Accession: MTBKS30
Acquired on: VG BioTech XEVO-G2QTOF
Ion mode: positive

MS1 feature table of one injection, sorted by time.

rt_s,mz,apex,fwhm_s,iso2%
367,205.156,3.0e2,1,-
367,701.308,2.4e2,2,-
367,145.049,2.1e2,7,-
367,424.301,1.8e2,2,-
367,909.407,1.5e2,4,-
367,321.239,1.5e2,3,-
367,583.219,1.3e2,4,-
368,425.303,2.6e2,1,-
368,109.101,2.0e2,6,-
368,171.138,1.4e2,8,-
368,139.115,1.3e2,5,-
368,454.276,1.3e2,1,-
368,525.218,2.8e2,3,-
368,616.361,2.6e2,1,-
368,532.320,2.5e2,4,-
368,288.237,2.0e2,4,-
368,701.335,1.7e2,3,-
368,189.164,1.4e2,4,-
368,283.165,4.6e2,3,-
368,231.051,4.2e2,5,-
368,469.256,4.1e2,2,-
368,485.248,2.8e2,2,-
368,169.977,2.3e2,7,-
368,449.234,2.2e2,3,-
368,209.154,2.1e2,4,-
368,737.344,1.8e2,4,-
368,533.267,1.5e2,1,-
368,625.266,1.4e2,4,-
368,425.169,1.4e2,6,-
368,271.242,4.7e2,3,-
368,609.258,3.8e2,4,-
368,451.256,3.2e2,3,-
368,671.324,2.1e2,2,-
368,177.164,1.7e2,6,-
368,553.264,1.6e2,2,-
368,532.334,1.4e2,4,-
368,133.097,1.4e2,4,-
368,137.094,1.3e2,6,-
370,451.242,5.1e2,3,-
370,616.371,3.4e2,3,-
370,215.177,3.0e2,2,-
370,130.966,2.9e2,6,-
370,805.340,2.5e2,4,-
370,305.242,2.3e2,5,-
370,455.276,2.0e2,6,-
370,525.262,1.8e2,3,-
370,531.212,1.7e2,4,-
370,213.144,1.4e2,3,-
370,259.205,1.4e2,3,-
370,749.391,1.3e2,4,-
370,520.276,2.9e2,3,-
370,175.146,2.2e2,3,-
370,147.115,1.9e2,9,-
370,503.266,1.7e2,3,-
370,442.308,5.0e2,5,-
370,469.266,3.6e2,4,-
370,203.180,3.4e2,7,-
370,707.349,3.1e2,5,-
370,219.172,1.4e2,6,-
371,533.223,4.6e2,6,-
371,459.306,1.5e2,4,-
371,123.114,1.3e2,7,-
371,570.251,4.8e2,4,-
371,303.230,4.2e2,5,-
371,912.472,4.0e2,3,-
371,288.241,3.2e2,9,-
371,133.101,2.5e2,15,-
371,690.371,2.5e2,2,-
371,537.249,2.3e2,4,-
371,381.133,1.9e2,6,-
371,506.237,1.7e2,2,-
371,531.203,1.3e2,4,-
372,224.164,4.9e2,11,-
372,451.247,4.2e2,6,-
372,423.292,3.9e2,3,-
372,550.216,3.9e2,5,-
372,159.117,3.1e2,6,-
372,255.203,2.6e2,2,-
372,301.175,2.2e2,6,-
372,285.225,1.8e2,4,-
372,689.358,1.5e2,4,-
372,163.037,1.4e2,5,-
372,505.224,2.8e2,4,-
372,537.296,1.9e2,3,-
372,90.504,1.4e2,4,-
372,548.295,1.4e2,4,-
373,407.296,6.0e2,4,-
373,226.180,5.2e2,3,-
373,588.345,2.4e2,9,-
373,541.210,2.1e2,7,-
373,205.071,1.5e2,2,-
373,105.018,1.3e2,3,-
373,517.272,1.3e2,6,-
373,483.234,1.3e2,4,-
373,549.266,5.6e2,5,-
373,535.231,3.9e2,3,-
373,426.307,3.5e2,6,-
373,265.160,1.9e2,7,-
373,237.186,1.5e2,3,-
374,690.377,4.9e2,4,-
374,177.053,3.9e2,15,-
374,423.286,2.5e2,3,-
374,408.293,2.5e2,2,-
374,171.146,2.3e2,3,-
374,998.457,1.8e2,2,-
374,548.329,1.7e2,3,-
374,173.129,1.6e2,6,-
374,487.270,2.9e2,7,-
374,425.161,2.8e2,7,-
374,485.244,2.6e2,4,-
374,485.268,2.3e2,2,-
374,486.265,1.7e2,3,-
374,161.129,1.7e2,5,-
374,255.189,1.3e2,4,-
374,215.180,2.9e2,3,-
374,583.222,2.2e2,2,-
374,461.319,1.5e2,2,-
374,419.256,1.5e2,6,-
374,153.129,1.5e2,2,-
374,485.254,6.0e2,5,-
374,457.295,4.2e2,3,-
374,533.231,3.8e2,3,-
374,439.275,3.7e2,3,-
374,367.146,3.3e2,2,-
375,453.273,5.0e2,3,-
375,201.165,2.8e2,4,-
375,431.216,1.4e2,2,-
375,128.949,1.3e2,6,-
375,125.095,6.4e2,5,-
375,533.214,6.1e2,3,-
375,123.080,5.1e2,3,-
375,640.296,3.8e2,3,-
375,231.049,3.0e2,5,-
375,436.254,2.7e2,2,-
375,130.005,2.6e2,4,-
375,449.214,2.6e2,2,-
375,365.139,2.4e2,2,-
375,270.234,1.3e2,4,-
375,614.299,1.3e2,2,-
376,1137.474,4.3e2,2,-
376,158.958,3.9e2,5,-
376,1057.510,2.8e2,2,-
376,421.238,2.6e2,4,-
376,472.269,2.3e2,2,-
376,569.235,2.2e2,2,-
376,153.124,2.0e2,3,-
376,554.238,1.8e2,6,-
376,171.137,1.6e2,5,-
376,691.377,1.4e2,3,-
376,267.172,4.0e2,4,-
376,187.144,2.6e2,2,-
376,270.228,2.5e2,6,-
376,607.211,2.2e2,5,-
376,553.305,1.6e2,5,-
376,486.258,1.5e2,4,-
376,425.266,1.5e2,4,-
376,261.222,6.1e2,4,-
376,547.199,4.0e2,7,-
376,747.364,2.9e2,3,-
376,609.274,2.5e2,4,-
376,585.241,1.3e2,5,-
377,535.290,3.5e2,4,-
377,421.234,2.6e2,4,-
377,659.384,2.1e2,3,-
377,243.212,2.1e2,5,-
377,554.244,1.9e2,4,-
377,421.267,1.8e2,3,-
377,285.192,1.7e2,4,-
377,443.175,1.6e2,3,-
377,147.118,1.3e2,3,-
377,449.229,4.3e2,3,-
377,547.209,3.6e2,4,-
377,283.170,3.0e2,2,-
377,271.240,2.9e2,3,-
377,565.230,2.9e2,3,-
377,289.251,1.6e2,6,-
377,295.231,1.6e2,4,-
379,329.248,6.2e2,3,-
379,311.235,5.6e2,3,-
379,363.128,2.7e2,3,-
379,588.335,2.4e2,5,-
379,169.122,2.0e2,6,-
379,411.333,1.9e2,4,-
379,311.241,2.8e2,3,-
379,505.184,2.6e2,6,-
379,505.200,2.3e2,2,-
379,365.150,1.5e2,3,-
379,565.202,1.4e2,5,-
379,671.340,2.5e2,5,-
379,184.986,2.0e2,6,-
379,305.245,1.9e2,5,-
379,149.931,1.4e2,7,-
379,437.263,5.7e2,4,-
379,439.284,5.1e2,4,-
379,549.223,4.8e2,3,-
379,708.366,3.5e2,5,-
379,130.008,2.7e2,6,-
379,421.273,2.6e2,1,-
379,186.957,2.2e2,3,-
379,255.205,1.6e2,3,-
379,363.120,1.3e2,2,-
379,121.104,1.3e2,5,-
379,459.314,1.3e2,4,-
380,224.164,4.7e2,3,-
380,535.293,2.6e2,3,-
380,153.126,2.4e2,5,-
380,751.417,2.4e2,1,-
380,175.148,2.0e2,1,-
380,305.249,1.9e2,1,-
380,424.292,1.6e2,2,-
380,687.342,1.4e2,3,-
380,287.239,5.1e2,2,-
380,393.317,4.9e2,2,-
380,441.308,2.9e2,4,-
380,483.243,2.3e2,1,-
380,295.227,2.1e2,2,-
380,130.965,1.9e2,4,-
380,602.308,1.8e2,2,-
380,365.141,1.7e2,1,-
380,327.231,1.7e2,3,-
380,142.123,1.6e2,3,-
380,311.225,1.5e2,2,-
380,188.959,1.4e2,4,-
380,457.302,1.3e2,3,-
380,535.239,6.1e2,4,-
380,473.294,3.6e2,4,-
380,411.326,2.8e2,2,-
380,171.139,2.2e2,6,-
380,283.164,2.1e2,6,-
380,429.340,2.1e2,3,-
380,327.236,2.1e2,1,-
380,550.217,1.6e2,3,-
380,171.102,1.4e2,5,-
380,158.961,6.2e2,18,-
380,301.216,3.0e2,5,-
380,142.120,2.8e2,2,-
380,125.095,2.2e2,2,-
380,438.264,2.1e2,3,-
380,513.255,1.8e2,2,-
380,347.258,1.7e2,5,-
380,161.132,1.7e2,6,-
380,241.182,1.2e2,3,-
380,473.308,1.2e2,2,-
380,551.227,5.0e2,3,-
380,409.311,2.9e2,3,-
380,751.443,1.2e2,3,-
381,409.304,4.0e2,3,-
381,425.262,2.1e2,2,-
381,599.291,1.9e2,3,-
381,507.318,1.8e2,3,-
381,509.279,1.6e2,3,-
381,467.243,1.3e2,3,-
381,533.340,1.3e2,4,-
381,439.296,1.3e2,5,-
381,977.573,6.5e2,3,-
381,286.185,3.8e2,3,-
381,472.279,3.2e2,3,-
381,127.038,2.4e2,2,-
381,455.262,2.4e2,3,-
381,169.975,2.3e2,5,-
381,391.297,1.3e2,2,-
382,527.249,5.0e2,3,-
382,535.348,3.3e2,3,-
382,977.537,3.2e2,3,-
382,549.208,2.5e2,2,-
382,571.363,2.4e2,3,-
382,265.160,2.3e2,3,-
382,436.258,1.2e2,2,-
382,506.303,5.2e2,4,-
382,1015.503,3.0e2,3,-
382,527.229,2.3e2,9,-
382,151.075,1.9e2,2,-
382,768.419,1.7e2,2,-
382,143.037,1.5e2,3,-
382,553.226,1.3e2,3,-
383,613.304,5.7e2,4,-
383,271.239,2.7e2,3,-
383,691.377,2.4e2,3,-
383,182.961,1.3e2,4,-
383,171.990,1.2e2,8,-
383,203.177,2.0e2,9,-
383,304.115,1.3e2,5,-
384,505.293,6.3e2,5,-
384,415.223,4.3e2,6,-
384,571.343,2.3e2,6,-
384,557.321,1.3e2,6,-
385,516.217,6.7e2,4,-
385,167.069,6.3e2,5,-
385,533.221,2.7e2,7,-
385,535.285,2.6e2,8,-
385,531.310,1.3e2,6,-
386,571.326,2.1e2,6,-
386,759.272,2.0e2,4,-
386,535.294,1.9e2,10,-
386,509.258,1.4e2,5,-
388,277.223,1.2e2,4,-
388,177.055,3.6e2,6,-
388,609.268,3.1e2,4,-
388,423.286,2.2e2,7,-
388,415.233,1.7e2,1,-
388,760.274,1.5e2,3,-
388,657.370,1.5e2,2,-
389,130.967,2.2e2,7,-
389,520.292,2.1e2,1,-
389,169.979,1.9e2,5,-
389,451.233,1.8e2,1,-
389,184.984,1.6e2,2,-
389,516.210,1.5e2,1,-
389,481.224,1.5e2,3,-
389,467.238,1.5e2,1,-
389,457.295,7.0e2,4,-
389,441.296,6.3e2,4,-
389,102.014,1.7e2,2,-
389,224.167,3.7e2,3,-
389,705.357,3.4e2,3,-
389,421.278,2.1e2,1,-
389,578.309,2.0e2,6,-
389,215.178,1.5e2,2,-
389,533.343,1.4e2,5,-
389,426.307,3.7e2,2,-
389,157.998,2.6e2,3,-
389,751.391,2.2e2,5,-
389,143.037,1.7e2,7,-
389,311.209,1.3e2,2,-
389,188.961,1.2e2,2,-
390,458.298,2.0e2,3,-
390,782.406,1.7e2,2,-
390,154.989,1.4e2,2,-
390,267.214,1.4e2,1,-
390,147.929,1.4e2,7,-
390,231.057,1.3e2,2,-
390,287.238,4.6e2,3,-
390,782.393,4.1e2,2,-
390,443.323,3.0e2,7,-
390,765.372,2.7e2,1,-
390,803.321,2.1e2,2,-
390,153.124,2.0e2,3,-
390,407.289,1.6e2,3,-
390,209.154,1.3e2,3,-
390,441.304,3.5e2,2,-
390,269.230,3.5e2,3,-
390,426.314,3.3e2,3,-
390,691.373,3.2e2,2,-
390,407.296,2.9e2,6,-
390,525.208,1.4e2,3,-
391,768.417,2.0e2,3,-
391,536.291,1.6e2,3,-
391,149.132,1.6e2,4,-
391,608.287,1.3e2,4,-
391,436.263,5.2e2,4,-
391,443.317,4.2e2,3,-
391,470.261,2.0e2,1,-
391,127.041,1.9e2,3,-
391,527.238,3.5e2,3,-
391,265.153,2.0e2,3,-
391,441.288,1.7e2,4,-
392,527.249,4.1e2,4,-
392,609.280,2.5e2,4,-
392,143.068,2.4e2,4,-
392,171.143,2.3e2,2,-
392,1015.517,1.5e2,2,-
392,994.594,1.4e2,3,-
392,534.337,4.9e2,4,-
392,417.241,2.8e2,5,-
392,90.505,2.3e2,2,-
392,437.261,1.8e2,5,-
393,472.274,5.6e2,2,-
393,525.274,5.0e2,3,-
393,526.270,3.3e2,3,-
393,203.177,2.7e2,3,-
393,437.270,2.6e2,7,-
393,184.984,2.0e2,2,-
393,127.037,1.6e2,4,-
393,277.215,6.2e2,4,-
393,311.200,4.2e2,4,-
393,171.100,3.2e2,4,-
393,203.181,3.1e2,3,-
393,489.287,1.4e2,2,-
393,190.958,1.4e2,2,-
393,121.100,1.2e2,4,-
393,525.266,5.3e2,5,-
393,487.268,3.4e2,5,-
393,509.233,2.0e2,6,-
393,156.991,1.5e2,6,-
393,135.121,1.5e2,2,-
393,516.339,1.3e2,5,-
394,158.002,5.6e2,13,-
394,224.162,3.5e2,4,-
394,488.301,2.8e2,3,-
394,177.052,2.3e2,3,-
394,527.225,1.5e2,4,-
394,147.927,1.4e2,3,-
394,217.194,2.2e2,6,-
394,223.170,2.2e2,2,-
395,269.220,2.1e2,4,-
395,184.989,2.9e2,2,-
395,527.237,2.3e2,1,-
395,153.126,2.7e2,1,-
395,525.277,2.1e2,3,-
395,171.148,1.6e2,4,-
